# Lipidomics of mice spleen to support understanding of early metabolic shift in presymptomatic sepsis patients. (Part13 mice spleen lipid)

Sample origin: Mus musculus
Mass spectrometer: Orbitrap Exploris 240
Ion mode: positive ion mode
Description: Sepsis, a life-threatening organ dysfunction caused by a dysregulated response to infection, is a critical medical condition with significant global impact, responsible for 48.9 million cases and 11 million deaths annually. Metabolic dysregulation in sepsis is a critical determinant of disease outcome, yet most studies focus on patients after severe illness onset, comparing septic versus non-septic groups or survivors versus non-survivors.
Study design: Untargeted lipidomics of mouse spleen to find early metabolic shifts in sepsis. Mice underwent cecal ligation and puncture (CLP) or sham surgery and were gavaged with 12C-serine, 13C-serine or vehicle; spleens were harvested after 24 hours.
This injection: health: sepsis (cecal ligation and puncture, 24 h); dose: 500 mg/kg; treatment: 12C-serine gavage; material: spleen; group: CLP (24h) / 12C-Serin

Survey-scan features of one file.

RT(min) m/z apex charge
14.62 1260.377 3.9e5 1
14.63 1248.334 2.0e5 1
14.64 1084.346 2.0e5 -
14.66 1085.347 2.5e5 1
14.66 278.893 2.0e5 -
14.67 636.629 1.7e6 1
14.67 658.611 1.3e6 1
14.67 1056.277 7.9e5 1
14.67 709.718 5.2e5 1
14.67 618.619 4.7e5 1
14.68 1470.429 2.0e6 1
14.68 288.922 6.6e5 -
14.68 1443.640 6.3e5 1
14.68 1483.426 6.2e5 -
14.68 1443.165 6.2e5 1
14.68 1409.364 5.0e5 -
14.68 1463.329 4.8e5 1
14.68 1446.636 4.5e5 -
14.68 1443.592 4.4e5 1
14.68 1446.208 4.4e5 -
14.68 1442.166 3.9e5 -
14.68 1444.097 2.7e5 2
14.68 223.064 2.5e5 -
14.68 355.070 2.5e5 -
14.68 1407.364 2.2e5 1
14.69 1484.436 1.6e6 1
14.69 1443.218 5.2e5 1
14.69 1469.424 3.1e5 -
14.69 1412.371 3.0e5 -
14.69 1428.376 2.6e5 1
14.69 299.062 2.4e5 -
14.70 846.695 5.7e5 1
14.70 1416.277 5.4e5 1
14.70 872.709 3.1e5 1
14.73 1358.312 5.8e5 -
14.73 1360.309 3.0e5 -
14.74 996.309 2.4e5 1
14.74 1200.409 2.4e5 1
14.75 1008.364 1.7e6 1
14.75 966.263 7.0e5 1
14.75 1413.375 2.9e5 1
14.75 911.731 2.8e5 1
14.75 1295.285 2.0e5 -
14.77 932.789 5.0e5 1
14.77 846.292 4.5e5 1
14.77 937.747 4.4e5 1
14.77 904.757 3.9e5 1
14.77 988.851 3.1e5 1
14.77 986.838 2.9e5 1
14.77 668.619 2.6e5 1
14.77 958.806 2.5e5 1
14.77 867.705 2.4e5 1
14.77 962.836 2.4e5 1
14.78 607.566 1.6e6 1
14.78 684.650 1.5e6 1
14.78 670.634 1.1e6 1
14.78 341.305 9.6e5 -
14.78 715.546 5.8e5 1
14.78 1473.337 4.8e5 1
14.78 625.577 4.8e5 1
14.78 698.666 4.7e5 1
14.78 909.714 4.1e5 1
14.78 960.822 4.0e5 1
14.78 709.525 3.6e5 -
14.78 1288.103 3.5e5 1
14.78 1472.336 3.3e5 -
14.78 705.518 2.8e5 -
14.78 862.749 2.6e5 1
14.78 777.517 2.0e5 -
14.79 930.770 4.6e5 1
14.79 935.729 3.9e5 1
14.79 751.623 3.4e5 1
14.79 732.540 2.4e5 1
14.80 893.720 6.4e5 1
14.80 824.711 5.1e5 1
14.80 944.828 3.8e5 1
14.81 940.694 2.0e5 1
14.83 888.766 7.1e5 1
14.83 688.640 2.6e5 1
14.83 909.695 2.2e5 -
14.84 1209.292 1.2e6 -
14.84 1305.422 1.0e6 1
14.84 1368.183 7.6e5 1
14.84 1304.423 7.6e5 -
14.84 1211.292 4.8e5 1
14.84 1303.419 4.8e5 -
14.84 1424.247 4.6e5 1
14.84 1160.184 3.0e5 1
14.84 1249.234 2.8e5 1
14.84 935.712 2.5e5 1
14.84 908.791 2.0e5 1
14.85 914.782 1.0e6 1
14.85 919.736 8.1e5 1
14.85 1290.418 4.8e5 1
14.85 634.649 3.3e5 1
14.85 970.841 2.9e5 1
14.85 1328.319 2.7e5 1
14.85 707.739 2.7e5 1
14.85 1284.326 2.5e5 1
14.85 1159.182 2.5e5 -
14.85 802.389 2.4e5 -
14.86 1459.233 1.7e6 1
14.86 1458.231 1.2e6 -
14.88 1205.351 2.0e5 -
14.88 1272.262 2.0e5 -
14.89 1278.333 6.2e5 1
14.89 1038.340 3.0e5 1
14.89 1334.397 2.0e5 1
14.90 1036.342 2.5e5 1
14.91 723.734 1.2e6 1
14.91 632.634 9.5e5 1
14.91 688.601 2.9e5 -
14.91 709.720 2.3e5 1
14.92 964.338 7.9e5 1
14.92 942.812 6.2e5 1
14.92 891.704 2.6e5 1
14.92 887.754 2.3e5 -
14.94 738.550 1.2e6 1
14.94 732.617 1.1e6 1
14.94 753.546 3.5e5 1
14.95 1364.279 9.0e5 1
14.95 800.716 6.3e5 1
14.95 788.678 6.2e5 1
14.95 684.614 4.2e5 1
14.95 757.648 3.3e5 -
14.96 786.701 5.1e5 1
14.96 886.751 3.6e5 -
14.98 833.584 1.0e6 1
14.98 1147.327 5.6e5 1
14.98 1146.327 4.6e5 -
14.98 1457.329 4.4e5 -
14.98 1455.330 3.8e5 -
14.98 816.602 3.1e5 -
14.98 794.620 2.5e5 -
14.98 1454.329 2.3e5 -
14.98 793.614 2.1e5 -
14.99 818.614 7.7e5 1
14.99 1398.266 6.9e5 1
14.99 1275.431 2.3e5 1
15.00 1218.366 2.2e6 1
15.00 912.766 5.2e5 1
15.00 917.720 4.2e5 1
15.01 968.828 6.2e5 1
15.03 906.773 2.0e5 1
15.05 1083.383 1.4e6 1
15.05 1082.383 1.3e6 -
15.05 1040.281 4.4e5 1
15.05 1456.328 4.0e5 -
15.07 652.661 4.0e5 1
15.07 1458.330 2.1e5 -
15.08 1366.438 6.0e5 1
15.08 1378.444 4.3e5 1
15.08 1364.438 4.0e5 1
15.08 1377.439 2.5e5 -
15.09 839.670 4.4e5 -
15.09 838.670 4.2e5 -
15.09 1339.307 4.0e5 1
15.09 203.086 2.6e5 -
15.09 1404.260 2.4e5 -
15.09 826.670 2.0e5 -
15.10 920.310 3.2e5 1
15.11 1249.250 7.2e5 1
15.11 896.741 3.7e5 -
15.11 853.682 2.0e5 -
15.12 1352.345 3.1e5 1
15.12 1409.415 2.0e5 -
15.13 1414.976 2.3e5 1
15.13 926.759 2.3e5 1
15.15 890.780 6.8e5 1
15.15 895.736 5.9e5 -
15.15 1248.250 5.8e5 -
15.15 911.711 2.5e5 1
15.16 921.751 7.7e5 1
15.16 1491.008 7.5e5 1
15.17 916.796 9.1e5 1
15.17 946.841 4.1e5 1
15.17 1445.946 3.3e5 1
15.17 973.862 2.9e5 1
15.17 1110.360 2.9e5 1
15.18 1054.297 1.7e6 1
15.18 1440.991 1.3e6 1
15.18 937.725 3.1e5 1
15.18 944.754 2.8e5 1
15.20 958.845 3.4e5 1
15.21 1292.385 1.3e6 1
15.21 944.827 8.4e5 1
15.21 970.843 6.8e5 1
15.21 1038.357 5.1e5 1
15.21 888.766 4.2e5 1
15.21 757.648 4.0e5 -
15.21 936.823 2.7e5 1
15.21 1349.448 2.4e5 1
15.22 1471.960 1.0e6 1
15.22 1449.979 6.3e5 1
15.22 675.591 3.7e5 1
15.22 670.635 3.2e5 1
15.22 1493.933 2.5e5 1
15.22 942.816 2.5e5 1
15.22 956.828 2.0e5 1
15.25 841.747 7.0e5 2
15.25 841.246 3.9e5 -
15.28 1466.493 1.5e6 -
15.28 893.720 3.1e5 1
15.28 906.850 2.0e5 1
15.29 1467.493 2.2e6 1
15.29 1493.022 6.7e5 1
15.29 1452.460 5.4e5 1
15.29 914.782 4.4e5 1
15.29 919.737 3.7e5 -
15.29 1451.458 3.3e5 -
15.29 1438.455 3.2e5 1
15.30 1157.402 1.2e6 1
15.30 1156.402 9.7e5 -
15.31 712.645 3.8e5 1
15.31 1115.299 2.4e5 1
15.31 1114.299 2.1e5 -
15.33 717.601 2.1e5 1
15.33 768.708 2.0e5 1
15.39 764.676 2.7e5 1
15.41 870.695 2.1e5 1
15.42 878.256 1.1e6 2
15.42 1367.404 8.7e5 1
15.42 1443.006 5.2e5 1
15.42 764.591 2.5e5 2
15.43 1128.316 1.1e6 1
15.43 1366.404 6.1e5 -
15.43 790.692 3.0e5 1
15.43 1184.377 2.4e5 1
15.45 1473.975 6.0e5 1
15.45 1451.995 3.0e5 1
15.45 925.712 3.0e5 1
15.45 923.767 2.3e5 1
15.45 918.811 2.0e5 1
15.46 920.756 6.5e5 1
15.46 946.771 5.9e5 1
15.46 756.702 4.0e5 1
15.46 951.727 3.6e5 1
15.46 1112.376 2.7e5 1
15.46 1002.833 2.5e5 1
15.46 976.817 2.3e5 1
15.47 1495.037 5.7e5 1
15.47 816.708 5.0e5 1
15.47 623.002 4.0e5 2
15.47 967.700 2.8e5 1
15.47 941.685 2.6e5 1
15.47 821.663 2.6e5 1
15.47 872.771 2.0e5 1
15.53 1230.420 6.1e5 1
15.54 898.786 2.8e5 1
15.55 842.723 6.8e5 1
15.55 968.770 4.6e5 1
15.55 847.678 3.8e5 1
15.55 973.726 2.6e5 1
15.55 989.700 2.4e5 1
15.55 863.653 2.4e5 1
15.57 873.694 7.1e5 1
15.57 961.818 5.6e5 1
15.57 481.413 3.9e5 2
15.58 915.265 1.8e6 -
15.58 868.739 1.5e6 1
15.58 889.668 5.3e5 1
15.58 924.801 3.9e5 1
15.58 910.788 2.5e5 1
15.61 1441.423 4.9e5 1
15.61 1440.423 3.4e5 -
15.63 899.710 1.4e6 1
15.63 950.816 1.2e6 1
15.63 915.684 1.1e6 1
15.63 936.800 6.0e5 1
15.65 1202.334 8.3e5 1
15.65 830.724 2.7e5 1
15.65 1445.023 2.6e5 1
15.66 949.725 5.9e5 1
15.66 965.700 4.9e5 1
15.66 986.818 2.5e5 1
15.66 1475.990 2.3e5 1
15.67 944.770 1.1e6 1
15.67 1471.037 9.7e5 1
15.67 1000.834 3.3e5 1
15.67 1187.395 2.4e5 1
15.67 972.798 2.3e5 1
15.68 908.749 9.9e5 1
15.70 885.673 1.8e6 1
15.70 922.768 1.5e6 1
15.70 901.648 7.7e5 1
15.70 863.692 3.2e5 1
15.70 1497.054 3.0e5 1
15.71 927.730 3.1e5 1
15.71 796.740 2.5e5 1
15.72 740.676 4.2e5 1
15.72 766.692 3.4e5 1
15.72 778.609 2.4e5 2
15.72 745.628 2.2e5 1
15.73 1305.440 5.9e5 1
15.73 1304.439 4.5e5 -
15.73 949.793 3.3e5 -
15.74 969.715 2.2e5 1
15.76 792.708 1.0e6 1
15.76 797.664 6.1e5 1
15.76 848.770 5.1e5 1
15.76 813.638 3.1e5 1
15.76 834.755 2.3e5 1
15.78 818.723 2.0e6 1
15.78 823.679 1.1e6 1
15.78 874.785 9.9e5 1
15.78 839.656 5.8e5 1
15.78 860.770 4.3e5 1
15.78 962.817 4.1e5 1
15.80 920.770 2.1e6 1
15.80 925.726 1.0e6 1
15.80 941.700 8.4e5 1
15.80 976.833 7.5e5 1
15.82 865.669 1.5e6 1
15.82 886.787 1.0e6 1
15.82 637.017 3.9e5 2
15.83 944.770 9.4e5 1
15.83 949.727 5.2e5 1
15.83 965.701 3.7e5 -
15.83 966.704 3.6e5 -
15.83 991.718 3.0e5 1
15.83 1000.832 2.6e5 1
15.84 970.786 7.4e5 1
15.84 975.742 3.6e5 1
15.84 1026.848 2.2e5 1
15.86 912.802 2.0e6 1
15.86 1276.353 7.5e5 1
15.86 1333.413 2.5e5 -
15.87 868.738 2.5e5 -
15.90 1447.038 2.6e5 1
15.90 966.845 2.3e5 1
15.90 1473.053 2.3e5 1
15.91 937.798 3.4e5 -
15.91 911.782 2.1e5 -
15.92 683.601 1.2e6 1
15.92 1378.460 3.4e5 1
15.93 721.552 1.1e6 1
15.93 495.428 5.2e5 2
15.93 770.706 2.3e5 1
15.94 728.659 1.9e6 1
15.94 925.726 1.3e6 1
15.94 976.832 1.2e6 1
15.94 951.742 1.1e6 1
15.94 941.700 9.9e5 1
15.94 989.846 9.0e5 1
15.94 967.715 8.9e5 1
15.94 1002.848 8.3e5 1
15.94 962.818 5.8e5 1
15.94 974.814 4.6e5 1
15.94 988.833 4.6e5 -
15.94 741.652 2.9e5 -
15.94 806.723 2.9e5 1
15.94 726.643 2.6e5 1
15.94 993.732 2.3e5 1
15.95 832.739 5.2e5 1
15.95 973.805 3.9e5 -
15.95 837.695 2.3e5 1
15.95 978.764 2.0e5 -
15.95 977.759 2.0e5 -
15.99 1026.293 1.8e6 2
15.99 858.755 9.4e5 1
15.99 824.768 5.6e5 -
15.99 863.710 4.7e5 1
15.99 879.685 2.6e5 1
16.02 884.770 6.3e5 1
16.02 889.726 2.9e5 1
16.04 969.731 3.4e5 1
16.05 1350.372 5.4e5 1
16.05 953.758 4.0e5 1
16.05 1005.867 2.6e5 1
16.06 952.832 2.1e6 1
16.06 978.848 2.1e6 1
16.06 901.726 2.1e6 1
16.06 794.723 1.7e6 1
16.06 943.715 1.5e6 1
16.06 917.700 1.5e6 1
16.06 850.784 1.1e6 1
16.06 938.817 9.2e5 1
16.06 950.813 8.6e5 1
16.06 799.678 7.4e5 1
16.06 815.653 3.5e5 1
16.07 964.833 8.7e5 1
16.07 768.708 7.8e5 1
16.07 836.770 3.5e5 1
16.08 861.768 2.1e5 -
16.09 862.786 1.6e6 1
16.09 841.668 1.5e6 1
16.09 1454.477 4.2e5 1
16.09 1452.477 2.7e5 1
16.12 900.279 5.0e5 1
16.13 1063.302 1.4e6 -
16.13 937.686 2.8e5 -
16.14 556.442 2.9e5 -
16.14 936.689 2.2e5 -
16.14 701.526 2.2e5 1
16.15 962.703 4.4e5 -
16.15 440.358 3.4e5 -
16.15 886.784 3.0e5 -
16.15 684.202 2.1e5 -
16.16 203.086 7.4e5 -
16.16 913.797 7.1e5 -
